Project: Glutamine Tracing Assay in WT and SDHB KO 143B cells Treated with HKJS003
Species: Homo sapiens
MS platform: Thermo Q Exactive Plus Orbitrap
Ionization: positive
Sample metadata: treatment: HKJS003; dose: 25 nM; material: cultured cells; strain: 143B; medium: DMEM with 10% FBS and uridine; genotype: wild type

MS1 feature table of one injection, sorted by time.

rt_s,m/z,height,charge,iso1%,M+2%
613,70.049,3.4e4,-,-,-
613,141.066,3.2e4,-,-,-
613,536.373,2.7e4,-,-,-
614,98.985,3.5e5,-,-,-
614,140.011,2.2e5,-,-,-
614,109.029,1.0e5,-,-,-
614,433.109,9.5e4,-,-,-
614,190.108,7.7e4,-,-,-
614,744.083,6.2e4,-,-,-
614,565.032,5.3e4,-,-,-
614,440.963,5.2e4,-,-,-
614,168.066,4.1e4,-,-,-
614,114.055,4.1e4,-,-,-
614,196.133,4.1e4,-,-,-
614,384.072,4.0e4,-,-,-
614,172.112,3.9e4,-,-,-
614,706.368,3.8e4,-,-,-
614,156.133,3.5e4,-,-,-
614,483.015,3.3e4,-,-,-
615,207.005,2.7e5,-,-,-
615,278.064,2.4e5,-,-,-
615,427.095,2.3e5,-,-,-
615,327.080,1.4e5,-,-,-
615,432.112,1.3e5,-,-,-
615,333.058,1.0e5,-,-,-
615,298.993,8.2e4,-,-,-
615,99.045,6.9e4,-,-,-
615,521.067,6.8e4,-,-,-
615,360.996,6.0e4,-,-,-
615,123.075,5.8e4,-,-,-
615,116.053,5.8e4,-,-,-
615,108.058,5.3e4,-,-,-
615,126.055,4.7e4,-,-,-
615,377.229,4.0e4,-,-,-
615,449.078,3.9e4,-,-,-
615,118.083,3.6e4,-,-,-
615,215.158,3.6e4,-,-,-
617,148.061,2.7e5,-,-,-
617,74.102,6.5e4,-,-,-
617,424.960,4.4e4,-,-,-
